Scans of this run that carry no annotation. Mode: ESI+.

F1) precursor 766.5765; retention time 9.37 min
146.9597/0.10; 184.0549/1.00; 185.0583/0.06; 203.1620/0.04; 321.3053/0.65; 322.3076/0.18; 361.2636/0.21; 362.2699/0.10; 406.2999/0.11; 583.5113/0.04; 625.5248/0.06; 705.4837/0.06; 706.4855/0.05; 707.5024/0.20; 708.5051/0.11; 709.5169/0.04; 764.5532/0.05; 766.5754/0.15

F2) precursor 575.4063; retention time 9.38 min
319.2148/0.01; 323.1902/0.04; 325.2039/0.01; 572.4081/0.01; 573.4039/0.01; 573.4454/0.01; 573.4860/0.01; 575.4062/1.00

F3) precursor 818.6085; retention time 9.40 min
86.0674/0.09; 104.0807/0.14; 146.9594/0.35; 184.0544/0.91; 497.3911/0.10; 498.3975/0.06; 613.5530/0.18; 614.5547/0.08; 635.5352/0.27; 636.5444/0.17; 757.5129/0.09; 758.5239/0.06; 759.5331/1.00; 760.5386/0.56; 761.5377/0.17; 763.5115/0.11; 798.5906/0.18; 799.5938/0.08; 815.5855/0.13; 816.0719/0.08; 816.6016/0.59; 818.6069/0.81

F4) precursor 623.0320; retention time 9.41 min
269.9240/0.04; 289.9312/0.05; 331.9448/0.11; 351.9505/0.06; 353.9471/0.04; 393.9635/0.16; 413.9704/0.13; 415.9664/0.11; 455.9819/0.16; 457.9791/0.05; 475.9901/0.17; 477.9849/0.33; 540.0034/0.82; 541.0067/0.11; 558.0149/0.25; 623.0316/1.00

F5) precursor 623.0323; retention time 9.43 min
289.9308/0.06; 331.9430/0.11; 351.9508/0.06; 393.9639/0.18; 413.9717/0.12; 415.9660/0.09; 455.9818/0.15; 457.9790/0.07; 475.9889/0.18; 477.9857/0.33; 540.0039/0.85; 541.0069/0.09; 558.0162/0.24; 623.0311/1.00

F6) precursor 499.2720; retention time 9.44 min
81.0400/0.03; 100.9092/0.03; 109.0401/0.04; 119.0621/0.03; 181.0313/0.08; 237.0945/0.04; 253.0948/0.04; 362.2673/0.03; 496.3247/0.03; 497.3929/0.71; 499.2730/1.00

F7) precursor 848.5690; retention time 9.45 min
85.0717/0.12; 99.0892/0.07; 113.1070/0.08; 127.1238/0.06; 155.1585/0.07; 184.0543/1.00; 185.0574/0.08; 253.2764/0.11; 305.2011/0.26; 306.2041/0.07; 309.3037/0.10; 392.2377/0.10; 425.2980/0.06; 631.5302/0.64; 632.5309/0.26; 633.5367/0.07; 663.5551/0.29; 664.5621/0.13; 665.5826/0.13; 666.5892/0.07; 667.6028/0.63; 668.6038/0.21

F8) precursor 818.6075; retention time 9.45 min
86.0665/0.08; 104.0807/0.12; 146.9595/0.33; 184.0542/0.84; 613.5590/0.15; 614.5596/0.10; 635.5364/0.32; 636.5434/0.16; 757.5160/0.09; 758.5170/0.05; 759.5331/1.00; 760.5356/0.57; 761.5428/0.17; 762.5351/0.04; 763.5164/0.10; 764.5198/0.06; 798.5885/0.19; 799.5950/0.10; 800.6066/0.05; 815.5945/0.08; 816.5994/0.52; 818.6072/0.83

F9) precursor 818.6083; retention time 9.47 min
86.0678/0.07; 104.0805/0.10; 132.0773/0.04; 146.9594/0.30; 184.0549/0.65; 383.3586/0.04; 613.5568/0.11; 614.5558/0.07; 635.5392/0.31; 636.5419/0.17; 757.5198/0.09; 758.5232/0.05; 759.5331/1.00; 760.5381/0.48; 761.5378/0.14; 763.5106/0.12; 764.5106/0.07; 798.5927/0.13; 799.5979/0.07; 815.5716/0.06; 816.6035/0.44; 818.6083/0.72

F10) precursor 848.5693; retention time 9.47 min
71.0547/0.05; 85.0719/0.10; 99.0904/0.08; 127.1248/0.06; 155.1593/0.07; 169.1759/0.06; 183.1924/0.07; 184.0549/1.00; 253.2755/0.08; 305.2005/0.24; 309.3043/0.09; 392.2358/0.11; 425.2987/0.05; 428.3114/0.07; 631.5294/0.49; 632.5333/0.25; 633.5388/0.06; 663.5566/0.24; 664.5613/0.13; 665.5806/0.13; 667.6035/0.70; 668.6062/0.23

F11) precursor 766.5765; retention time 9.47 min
146.9590/0.14; 184.0542/1.00; 185.0586/0.07; 321.3051/0.55; 322.3092/0.15; 361.2633/0.19; 362.2687/0.05; 406.3023/0.05; 561.5237/0.05; 583.5066/0.06; 625.5230/0.05; 625.5455/0.05; 705.4852/0.08; 707.5024/0.22; 708.5026/0.10; 709.5103/0.05; 764.5538/0.07; 766.5704/0.20

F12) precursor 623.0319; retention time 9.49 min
269.9240/0.04; 289.9349/0.04; 331.9454/0.08; 351.9520/0.06; 373.9578/0.04; 393.9636/0.15; 413.9708/0.10; 415.9670/0.11; 455.9826/0.14; 457.9791/0.05; 475.9897/0.16; 477.9852/0.29; 540.0042/0.81; 541.0063/0.09; 558.0146/0.27; 623.0322/1.00

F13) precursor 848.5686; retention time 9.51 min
71.0557/0.05; 85.0725/0.11; 99.0891/0.05; 113.1074/0.04; 127.1233/0.05; 183.1918/0.07; 184.0545/1.00; 253.2780/0.07; 305.2015/0.15; 309.3026/0.10; 392.2366/0.05; 425.2960/0.05; 428.3087/0.05; 631.5303/0.36; 632.5366/0.20; 663.5562/0.20; 664.5600/0.08; 665.5866/0.15; 666.5847/0.06; 667.6029/0.81; 668.6067/0.22; 845.5894/0.05

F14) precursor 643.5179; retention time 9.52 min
245.2133/0.05; 256.2489/0.04; 262.2390/0.69; 263.2414/0.11; 264.2551/0.09; 280.2513/0.33; 281.2519/0.05; 341.2004/0.04; 500.4792/1.00; 501.4825/0.38; 502.4933/0.14; 518.4897/0.98; 519.4938/0.38; 520.5037/0.19; 625.5092/0.05; 641.4688/0.06

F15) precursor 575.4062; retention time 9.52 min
145.0799/0.01; 159.0943/0.01; 161.1146/0.01; 293.1970/0.01; 317.1997/0.01; 323.1887/0.03; 541.3817/0.01; 556.3959/0.01; 572.4395/0.02; 573.4178/0.03; 575.4055/1.00

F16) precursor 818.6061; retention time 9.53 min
86.0669/0.07; 104.0800/0.04; 132.0790/0.04; 146.9598/0.27; 184.0548/0.62; 613.5562/0.15; 614.5587/0.04; 635.5408/0.31; 636.5432/0.18; 757.5162/0.08; 758.5206/0.05; 759.5334/1.00; 760.5364/0.46; 761.5396/0.19; 763.5088/0.13; 764.5193/0.05; 798.5965/0.06; 799.6018/0.06; 815.6013/0.05; 816.6022/0.44; 818.6092/0.72

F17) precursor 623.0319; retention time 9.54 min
269.9243/0.04; 287.9357/0.03; 289.9315/0.05; 290.9151/0.04; 291.9275/0.04; 331.9437/0.09; 351.9507/0.06; 353.9486/0.04; 393.9633/0.19; 395.9616/0.04; 413.9706/0.11; 415.9666/0.12; 455.9822/0.14; 457.9794/0.05; 475.9907/0.18; 477.9854/0.34; 478.9821/0.04; 540.0038/0.77; 541.0057/0.09; 558.0151/0.27; 623.0320/1.00

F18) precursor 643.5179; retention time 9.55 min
256.2512/0.05; 262.2392/0.70; 263.2438/0.12; 264.2534/0.07; 280.2509/0.24; 281.2568/0.05; 500.4801/1.00; 501.4829/0.32; 502.4932/0.18; 518.4900/0.95; 519.4941/0.34; 520.5021/0.17; 625.5053/0.04; 641.4729/0.06

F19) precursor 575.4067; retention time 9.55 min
121.0771/0.03; 133.0768/0.03; 135.0947/0.03; 145.0793/0.03; 147.0956/0.04; 149.0761/0.04; 157.0770/0.04; 159.0935/0.03; 183.0973/0.04; 265.1781/0.03; 299.1478/0.03; 317.1632/0.03; 317.1876/0.04; 319.2101/0.03; 323.1828/0.08; 324.1945/0.04; 555.3967/0.09; 556.4026/0.05; 572.4360/0.03; 573.4113/0.16; 573.4421/0.14; 575.4067/1.00

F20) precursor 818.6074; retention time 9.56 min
86.0671/0.07; 104.0800/0.06; 146.9597/0.30; 184.0548/0.62; 613.5548/0.20; 614.5541/0.06; 635.5379/0.22; 636.5410/0.17; 637.5432/0.06; 747.5031/0.15; 748.5102/0.08; 757.5151/0.08; 759.5305/1.00; 760.5354/0.49; 761.5421/0.12; 762.5372/0.06; 763.5138/0.08; 798.5931/0.12; 799.5998/0.06; 815.6030/0.05; 816.6003/0.47; 818.6085/0.75

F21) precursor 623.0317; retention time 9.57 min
289.9316/0.07; 291.9267/0.04; 331.9446/0.10; 333.9408/0.04; 351.9498/0.07; 353.9477/0.05; 373.9552/0.04; 393.9630/0.21; 395.9590/0.04; 413.9718/0.15; 415.9668/0.15; 455.9826/0.20; 457.9797/0.07; 475.9901/0.21; 477.9860/0.35; 478.9836/0.04; 540.0040/0.96; 541.0067/0.09; 558.0153/0.28; 559.0187/0.04; 623.0319/1.00

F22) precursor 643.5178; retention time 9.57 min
95.0579/0.05; 119.0599/0.05; 262.2399/0.67; 263.2433/0.15; 264.2542/0.11; 280.2518/0.26; 281.2561/0.05; 334.3054/0.05; 500.4807/0.96; 501.4827/0.30; 502.4928/0.19; 518.4905/1.00; 519.4929/0.38; 520.5045/0.19; 521.5086/0.04; 641.4716/0.07

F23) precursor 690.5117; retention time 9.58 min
275.1857/0.02; 325.2657/0.03; 374.2950/0.13; 375.2986/0.04; 376.3076/0.02; 438.2958/0.35; 439.3000/0.09; 440.2954/0.02; 626.5115/0.28; 627.5153/0.13; 628.5226/0.03; 687.4788/0.05; 688.4874/0.03; 690.5110/1.00

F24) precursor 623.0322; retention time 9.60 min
125.9673/0.04; 289.9320/0.06; 290.9157/0.04; 331.9444/0.11; 351.9513/0.08; 353.9459/0.05; 393.9642/0.20; 395.9591/0.04; 413.9706/0.11; 415.9661/0.12; 455.9837/0.16; 457.9775/0.06; 475.9892/0.18; 477.9857/0.32; 478.9839/0.04; 540.0038/0.83; 541.0073/0.11; 558.0143/0.30; 623.0320/1.00

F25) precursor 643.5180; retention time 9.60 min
95.0583/0.05; 109.0747/0.05; 262.2392/0.66; 263.2445/0.12; 264.2547/0.12; 280.2499/0.30; 281.2528/0.05; 334.3008/0.05; 339.1786/0.06; 356.1885/0.05; 500.4794/1.00; 501.4818/0.43; 502.4934/0.21; 503.4962/0.06; 518.4905/0.93; 519.4937/0.30; 520.5051/0.22; 521.5071/0.07; 640.4595/0.05; 641.4753/0.08

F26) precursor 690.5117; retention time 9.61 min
137.0715/0.02; 169.9733/0.02; 279.2554/0.03; 293.2712/0.03; 325.2637/0.11; 357.2310/0.02; 364.2529/0.04; 374.2986/0.14; 375.3023/0.05; 376.3093/0.02; 385.2291/0.04; 438.2963/0.31; 439.2978/0.07; 626.5126/0.26; 627.4406/0.02; 627.5115/0.14; 628.5275/0.02; 687.4799/0.19; 687.5510/0.02; 688.4827/0.08; 688.5556/0.03; 690.5106/1.00

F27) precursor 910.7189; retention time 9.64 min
104.0805/0.09; 132.0789/0.04; 184.0548/0.05; 207.9801/0.03; 248.9883/0.02; 353.2588/0.03; 371.2495/0.04; 445.2705/0.03; 517.2765/0.07; 518.2722/0.02; 579.2835/0.02; 653.2947/0.02; 671.2996/0.04; 683.5219/0.40; 684.5207/0.15; 685.5263/0.05; 723.5920/0.02; 851.5581/0.02; 893.6183/0.02; 907.5831/0.02; 908.7211/0.02; 910.7191/1.00

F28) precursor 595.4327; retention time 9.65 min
148.0972/0.01; 153.0322/0.01; 203.0882/0.01; 277.1299/0.01; 299.1870/0.04; 310.3005/0.02; 321.1695/0.01; 337.1675/0.06; 339.1846/0.24; 340.1893/0.05; 341.2001/0.18; 342.2043/0.04; 579.4307/0.01; 580.4346/0.01; 581.4611/0.01; 592.4398/0.02; 592.6704/0.06; 593.3268/0.02; 593.4171/0.20; 593.5112/0.03; 593.6789/0.04; 595.4333/1.00

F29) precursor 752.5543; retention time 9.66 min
85.0731/0.06; 97.0748/0.06; 184.0547/0.39; 203.1651/0.07; 269.2178/0.06; 307.2890/0.08; 361.2664/0.31; 362.2668/0.06; 383.3569/0.07; 432.3043/0.18; 496.3039/0.23; 497.3012/0.06; 611.5353/0.09; 613.5566/0.17; 686.5370/0.08; 687.4876/0.11; 688.5527/0.20; 689.5494/0.12; 749.5351/0.11; 749.5840/0.07; 750.5347/0.26; 752.5482/1.00

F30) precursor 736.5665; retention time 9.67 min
95.0571/0.07; 129.0303/0.08; 131.0629/0.08; 133.0785/0.11; 147.0938/0.07; 182.0393/0.45; 184.0542/0.37; 203.1623/0.08; 269.2129/0.09; 307.2891/0.16; 361.2652/1.00; 362.2668/0.27; 363.2705/0.07; 376.2896/0.26; 377.2941/0.08; 432.3174/0.10; 597.4443/0.16; 679.4676/0.07; 733.5358/0.09; 734.4949/0.10; 734.5756/0.07; 736.5641/0.07

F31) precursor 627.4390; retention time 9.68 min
311.2098/0.01; 323.1888/0.02; 324.1925/0.01; 325.2044/0.01; 371.2169/0.01; 373.2255/0.02; 567.4366/0.01; 624.0335/0.04; 624.5186/0.01; 625.0385/0.01; 625.4362/0.01; 627.4386/1.00

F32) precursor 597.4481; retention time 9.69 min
339.1841/0.31; 340.1877/0.06; 341.1995/0.18; 342.2035/0.06; 594.4205/0.08; 595.4327/1.00; 597.4467/0.96

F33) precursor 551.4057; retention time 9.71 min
95.0575/0.01; 151.0907/0.01; 159.0991/0.01; 184.8706/0.01; 223.0466/0.01; 275.2074/0.01; 293.1602/0.01; 296.3200/0.07; 298.3386/0.01; 299.1858/0.01; 301.2076/0.01; 323.1878/0.05; 325.1978/0.01; 459.8183/0.01; 497.2713/0.02; 503.3425/0.01; 548.4174/0.01; 548.4424/0.01; 548.5352/0.01; 549.2701/0.01; 549.3940/0.02; 551.4059/1.00

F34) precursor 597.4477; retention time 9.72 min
277.1686/0.03; 323.1885/0.06; 324.1895/0.03; 339.1862/0.10; 341.2006/0.28; 342.2036/0.07; 343.2150/0.03; 577.4248/0.03; 594.4203/0.05; 595.4314/0.60; 597.4474/1.00

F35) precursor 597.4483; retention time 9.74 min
339.1841/0.09; 341.1998/0.29; 342.2050/0.09; 343.2173/0.03; 594.4199/0.04; 595.4315/0.57; 597.4482/1.00

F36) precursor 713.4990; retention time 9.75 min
184.0543/0.17; 293.2711/0.02; 315.1851/0.02; 349.1879/0.04; 369.1973/0.14; 370.2018/0.03; 387.2080/0.03; 390.2893/0.02; 429.2189/0.09; 430.2239/0.02; 454.2930/0.02; 455.3042/0.01; 585.5192/0.02; 586.5261/0.02; 646.5343/0.03; 647.5448/0.01; 653.4769/0.06; 654.4761/0.02; 710.5336/0.10; 710.6349/0.02; 711.5377/0.08; 713.4982/1.00

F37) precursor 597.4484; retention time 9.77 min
277.1678/0.07; 323.1886/0.04; 339.1837/0.17; 340.1865/0.04; 341.2009/0.30; 342.2036/0.07; 343.2156/0.08; 594.4221/0.08; 595.4324/0.78; 597.4480/1.00

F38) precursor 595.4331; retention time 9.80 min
184.8722/0.02; 237.0601/0.03; 238.2376/0.04; 277.1667/0.03; 280.2533/0.02; 297.2805/0.03; 323.1884/0.07; 325.2021/0.02; 337.1665/0.06; 339.1843/0.28; 339.2871/0.07; 340.1859/0.06; 341.1991/0.28; 342.2025/0.06; 343.2145/0.20; 555.4683/0.04; 577.4194/0.06; 592.4616/0.03; 592.6769/0.09; 593.4180/0.31; 593.6812/0.03; 595.4334/1.00

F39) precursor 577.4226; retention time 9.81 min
93.0427/0.01; 95.0587/0.01; 107.0579/0.01; 109.0746/0.01; 121.0788/0.01; 123.0180/0.01; 131.0606/0.02; 147.0944/0.02; 149.1115/0.02; 189.1415/0.02; 201.1475/0.01; 260.2261/0.01; 319.2174/0.01; 321.2338/0.02; 323.1875/0.09; 324.1939/0.02; 325.2031/0.06; 574.4407/0.03; 574.4744/0.03; 575.4089/0.06; 575.4554/0.04; 577.4220/1.00

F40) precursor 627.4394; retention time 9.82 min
84.9984/0.01; 323.1862/0.03; 324.1908/0.01; 325.2025/0.01; 327.2233/0.01; 369.1967/0.01; 371.2119/0.02; 372.2141/0.01; 373.2259/0.01; 542.0063/0.01; 567.4423/0.01; 624.0299/0.05; 624.5173/0.02; 625.0329/0.01; 625.4478/0.02; 625.5228/0.01; 627.4388/1.00

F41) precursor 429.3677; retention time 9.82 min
137.0722/0.05; 139.0524/0.04; 149.0732/0.11; 163.0907/0.14; 165.0703/1.00; 166.0748/0.10; 167.0499/0.08; 175.0918/0.06; 177.0710/0.15; 189.1093/0.04; 191.0886/0.13; 201.1103/0.05; 205.1050/0.17; 219.1215/0.10; 233.1384/0.04; 429.3672/0.12

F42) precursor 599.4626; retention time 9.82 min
341.1999/0.19; 342.2040/0.04; 343.2144/0.09; 596.4339/0.23; 597.4481/1.00; 599.4631/0.63

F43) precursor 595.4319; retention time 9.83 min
238.2374/0.05; 280.2499/0.06; 297.2823/0.04; 313.2634/0.02; 321.1732/0.03; 323.1876/0.15; 337.1691/0.05; 339.1841/0.30; 339.2917/0.07; 340.1837/0.07; 341.2001/0.28; 342.2063/0.03; 343.2161/0.08; 441.3281/0.02; 577.4254/0.03; 578.4203/0.03; 592.4420/0.06; 592.6738/0.08; 593.4205/0.13; 593.4994/0.03; 593.6829/0.02; 595.4333/1.00

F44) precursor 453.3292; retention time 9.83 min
187.0178/1.00; 188.0221/0.10; 205.0303/0.06; 453.3313/0.10

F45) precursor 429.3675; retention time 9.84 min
149.0740/0.13; 163.0907/0.15; 165.0709/1.00; 166.0743/0.12; 175.0925/0.06; 177.0721/0.18; 191.0892/0.16; 205.1050/0.15; 219.1211/0.06; 429.3661/0.11

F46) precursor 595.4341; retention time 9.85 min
121.0770/0.04; 238.2419/0.05; 310.2962/0.03; 323.1883/0.22; 324.1916/0.04; 337.1713/0.06; 337.2018/0.05; 339.1831/0.54; 339.2931/0.06; 340.1884/0.11; 340.2963/0.03; 341.1999/0.26; 342.2055/0.04; 343.2122/0.07; 592.4365/0.10; 592.6768/0.14; 593.3542/0.03; 593.4222/0.17; 593.4474/0.17; 593.5062/0.04; 593.6760/0.05; 595.4318/1.00

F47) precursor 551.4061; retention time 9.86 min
95.0568/0.04; 135.0932/0.03; 137.0744/0.04; 157.0791/0.06; 177.1076/0.04; 185.1140/0.06; 191.0859/0.04; 250.2375/0.13; 262.2394/0.43; 263.2422/0.08; 265.1805/0.04; 280.2531/0.09; 281.0890/0.04; 296.3203/0.14; 297.1740/0.04; 297.3228/0.04; 298.3381/0.07; 299.3416/0.04; 309.1576/0.04; 324.1965/0.04; 549.3958/0.04; 551.4043/1.00

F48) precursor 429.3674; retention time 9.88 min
137.0717/0.07; 149.0750/0.14; 163.0910/0.21; 165.0709/1.00; 166.0734/0.10; 175.0903/0.05; 177.0716/0.20; 191.0888/0.20; 205.1046/0.19; 219.1218/0.12; 247.1539/0.06; 427.2966/0.06; 429.3652/0.13

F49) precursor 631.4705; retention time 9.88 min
177.1454/0.01; 187.1301/0.01; 243.1587/0.01; 325.2025/0.02; 327.2236/0.03; 357.2003/0.01; 372.2202/0.01; 373.2275/0.03; 374.2341/0.01; 375.2316/0.01; 377.2527/0.01; 569.4471/0.01; 628.4598/0.07; 629.4660/0.11; 629.5878/0.01; 631.4704/1.00

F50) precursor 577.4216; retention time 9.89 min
93.0433/0.01; 109.0767/0.02; 133.0769/0.03; 145.0783/0.02; 147.0936/0.02; 173.1109/0.02; 189.1459/0.02; 211.1287/0.02; 276.2554/0.02; 283.1973/0.02; 318.2002/0.02; 321.1717/0.01; 323.1882/0.11; 324.1921/0.04; 325.1990/0.04; 561.4277/0.05; 574.4540/0.07; 574.5063/0.02; 575.3274/0.01; 575.4093/0.09; 575.4630/0.05; 577.4218/1.00

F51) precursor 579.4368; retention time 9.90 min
323.1878/0.09; 324.1923/0.03; 325.2022/0.03; 561.4275/0.03; 576.4105/0.02; 577.4211/0.49; 579.4368/1.00

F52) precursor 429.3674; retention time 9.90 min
137.0725/0.13; 149.0740/0.12; 163.0911/0.16; 165.0714/1.00; 166.0747/0.13; 175.0911/0.06; 177.0719/0.14; 177.1072/0.07; 191.0884/0.15; 205.1063/0.18; 219.1234/0.12; 427.2426/0.04; 427.2943/0.10; 429.3676/0.12

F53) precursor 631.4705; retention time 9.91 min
325.2034/0.10; 326.2063/0.03; 327.2181/0.07; 371.2065/0.03; 372.2125/0.04; 373.2243/0.11; 374.2349/0.07; 375.2458/0.04; 628.4614/0.37; 629.4621/0.74; 629.5715/0.04; 631.4713/1.00

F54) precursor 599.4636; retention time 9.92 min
341.2001/0.06; 343.2157/0.23; 344.2191/0.06; 596.4379/0.08; 597.4490/0.48; 599.4633/1.00

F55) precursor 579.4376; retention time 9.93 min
135.0928/0.05; 323.1891/0.17; 324.1892/0.05; 325.2042/0.06; 576.4113/0.04; 577.4215/0.74; 579.4365/1.00

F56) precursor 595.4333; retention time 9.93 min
107.0589/0.04; 145.0796/0.03; 173.1140/0.03; 310.2947/0.04; 321.1721/0.07; 323.1845/0.16; 324.1924/0.05; 337.1678/0.05; 337.1995/0.05; 339.1827/0.20; 340.1853/0.06; 341.1983/0.26; 343.2152/0.50; 344.2190/0.06; 577.4248/0.04; 581.4525/0.03; 592.4321/0.06; 592.4955/0.04; 592.6735/0.09; 593.4179/0.22; 593.6763/0.09; 595.4321/1.00

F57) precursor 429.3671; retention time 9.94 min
135.0554/0.06; 137.0746/0.05; 149.0751/0.10; 163.0893/0.17; 165.0703/1.00; 166.0752/0.14; 173.0808/0.04; 175.0930/0.05; 177.0736/0.18; 177.1068/0.04; 178.0752/0.05; 191.0897/0.13; 205.1049/0.12; 219.1217/0.07; 414.3457/0.06; 427.2196/0.05; 427.2947/0.12; 429.3662/0.13

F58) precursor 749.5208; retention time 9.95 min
109.0747/0.01; 135.0935/0.01; 149.1099/0.01; 184.0546/0.17; 185.0573/0.02; 239.2227/0.01; 313.2639/0.02; 361.2652/0.01; 377.2221/0.01; 383.3578/0.01; 392.2896/0.01; 493.2734/0.08; 494.2759/0.02; 495.2809/0.01; 497.3060/0.16; 498.3100/0.06; 579.4389/0.02; 580.4423/0.01; 746.5931/0.02; 747.5301/0.01; 747.5896/0.01; 749.5200/1.00

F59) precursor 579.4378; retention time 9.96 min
109.0750/0.01; 133.0776/0.01; 135.0921/0.01; 145.0796/0.01; 147.0948/0.01; 159.0967/0.01; 161.1116/0.01; 169.0844/0.01; 282.2650/0.01; 301.2065/0.01; 323.1866/0.06; 324.1925/0.02; 325.2058/0.02; 327.2184/0.01; 577.4219/0.13; 579.4373/1.00

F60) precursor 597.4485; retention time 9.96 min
321.1738/0.01; 323.1870/0.03; 339.1826/0.08; 340.1866/0.02; 341.1987/0.06; 343.2155/0.10; 344.2169/0.01; 595.4315/0.26; 597.4484/1.00

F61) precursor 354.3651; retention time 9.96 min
93.0422/0.03; 123.0579/0.03; 139.0562/0.03; 181.0603/0.05; 230.1319/0.03; 310.3317/0.09; 354.3639/1.00

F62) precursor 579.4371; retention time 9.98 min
323.1877/0.11; 324.1950/0.01; 325.1966/0.01; 577.4205/0.28; 579.4373/1.00

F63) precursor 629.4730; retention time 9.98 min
84.9989/0.01; 135.0948/0.02; 292.2512/0.01; 323.1838/0.02; 325.2060/0.05; 327.2169/0.02; 371.2109/0.05; 372.2107/0.02; 373.2261/0.22; 374.2323/0.05; 567.4333/0.03; 626.4718/0.03; 626.5430/0.03; 627.4567/0.34; 627.5388/0.03; 629.4736/1.00

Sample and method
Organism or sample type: Sarcophyton glaucum
Acquired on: maXis
Study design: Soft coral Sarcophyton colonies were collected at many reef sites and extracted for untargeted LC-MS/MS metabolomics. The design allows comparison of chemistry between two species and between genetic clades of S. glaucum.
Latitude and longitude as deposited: 7.70 N, 134.56 E
Method: C18 reverse phase, ESI positive, maXis
Material: soft coral tissue, dried
Extract: dichloromethane-methanol (1:1)
Genotype: clade F
Study: Sarcophyton coral samples from Palau
Tags: coral
